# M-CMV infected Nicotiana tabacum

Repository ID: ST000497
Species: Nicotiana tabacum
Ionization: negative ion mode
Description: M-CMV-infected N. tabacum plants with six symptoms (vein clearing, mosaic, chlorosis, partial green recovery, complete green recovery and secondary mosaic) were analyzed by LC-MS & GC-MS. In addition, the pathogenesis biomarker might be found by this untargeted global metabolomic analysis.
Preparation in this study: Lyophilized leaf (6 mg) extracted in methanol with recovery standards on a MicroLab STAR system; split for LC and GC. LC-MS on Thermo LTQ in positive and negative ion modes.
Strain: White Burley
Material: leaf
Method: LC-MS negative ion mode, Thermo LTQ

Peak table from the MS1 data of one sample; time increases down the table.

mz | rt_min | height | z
682.7 | 4.75 | 6.9e2 | -
582.4 | 4.75 | 6.2e2 | -
820.4 | 4.75 | 5.8e2 | -
821.5 | 4.75 | 5.6e2 | 1
328.7 | 4.75 | 3.9e3 | -
568.6 | 4.75 | 2.4e3 | -
399.1 | 4.75 | 1.1e3 | -
504.9 | 4.75 | 8.8e2 | -
362.3 | 4.75 | 8.7e2 | -
473.0 | 4.75 | 8.6e2 | -
478.5 | 4.75 | 7.6e2 | -
479.4 | 4.75 | 6.6e2 | -
777.2 | 4.75 | 6.4e2 | 1
619.4 | 4.75 | 5.9e2 | -
729.3 | 4.75 | 5.3e2 | -
609.2 | 4.76 | 1.0e3 | -
439.0 | 4.76 | 7.5e2 | -
421.3 | 4.76 | 6.9e2 | -
675.4 | 4.76 | 6.4e2 | -
565.4 | 4.76 | 5.3e2 | -
343.4 | 4.77 | 2.2e3 | -
621.2 | 4.77 | 8.3e2 | -
667.0 | 4.77 | 8.0e2 | -
415.2 | 4.77 | 7.9e2 | -
432.6 | 4.77 | 6.7e2 | -
633.3 | 4.77 | 6.2e2 | -
637.4 | 4.77 | 6.2e2 | -
679.4 | 4.77 | 5.9e2 | -
498.7 | 4.77 | 5.7e2 | -
598.5 | 4.77 | 5.4e2 | -
299.3 | 4.78 | 1.0e3 | -
317.5 | 4.78 | 7.9e2 | -
388.2 | 4.78 | 6.5e2 | -
338.6 | 4.78 | 5.6e2 | -
626.6 | 4.78 | 5.5e2 | -
608.6 | 4.78 | 5.3e2 | -
709.4 | 4.79 | 1.1e3 | 1
370.7 | 4.79 | 8.5e2 | -
712.8 | 4.79 | 5.7e2 | -
514.6 | 4.79 | 5.1e2 | -
446.4 | 4.79 | 5.1e2 | -
265.0 | 4.80 | 1.0e3 | -
697.0 | 4.80 | 8.7e2 | -
596.6 | 4.80 | 8.1e2 | -
548.8 | 4.80 | 2.1e3 | -
482.7 | 4.80 | 1.3e3 | -
526.3 | 4.80 | 1.2e3 | -
595.5 | 4.80 | 7.2e2 | -
787.3 | 4.80 | 6.8e2 | -
708.5 | 4.80 | 6.0e2 | -
632.4 | 4.81 | 8.9e2 | -
588.6 | 4.81 | 6.5e2 | -
759.1 | 4.81 | 6.2e2 | 1
696.0 | 4.81 | 5.3e2 | -
304.5 | 4.81 | 5.2e2 | -
575.3 | 4.82 | 2.4e3 | 1
791.0 | 4.82 | 1.1e3 | -
539.3 | 4.82 | 9.3e2 | -
618.5 | 4.82 | 7.5e2 | -
342.5 | 4.82 | 6.4e2 | -
676.3 | 4.82 | 5.9e2 | -
522.9 | 4.82 | 5.7e2 | -
510.2 | 4.83 | 3.1e3 | -
371.2 | 4.83 | 1.8e3 | -
469.3 | 4.83 | 1.3e3 | -
492.8 | 4.83 | 8.3e2 | -
140.1 | 4.83 | 5.0e2 | -
495.3 | 4.83 | 5.0e2 | -
387.2 | 4.84 | 1.3e3 | -
394.6 | 4.84 | 7.2e2 | -
517.2 | 4.84 | 6.4e2 | -
348.9 | 4.84 | 6.2e2 | -
819.4 | 4.84 | 6.0e2 | -
600.5 | 4.84 | 6.0e2 | -
565.5 | 4.84 | 5.8e2 | -
730.6 | 4.84 | 5.7e2 | -
644.7 | 4.84 | 5.6e2 | -
660.2 | 4.84 | 5.5e2 | -
383.2 | 4.84 | 2.4e3 | 1
228.3 | 4.84 | 1.7e3 | -
491.3 | 4.84 | 6.7e2 | -
500.6 | 4.85 | 1.8e3 | -
409.2 | 4.85 | 7.7e2 | -
672.7 | 4.85 | 6.6e2 | -
707.2 | 4.85 | 6.5e2 | -
541.3 | 4.85 | 5.8e2 | -
608.4 | 4.85 | 5.1e2 | -
392.6 | 4.85 | 5.0e2 | -
616.7 | 4.85 | 5.0e2 | -
109.0 | 4.86 | 2.6e3 | -
499.3 | 4.86 | 2.0e3 | -
563.4 | 4.86 | 9.3e2 | -
352.5 | 4.86 | 7.7e2 | -
464.7 | 4.86 | 6.5e2 | -
287.3 | 4.87 | 2.8e3 | -
619.4 | 4.87 | 1.7e3 | -
681.2 | 4.87 | 1.3e3 | 1
683.2 | 4.87 | 7.0e2 | -
716.7 | 4.87 | 6.0e2 | -
773.5 | 4.87 | 5.6e2 | 1
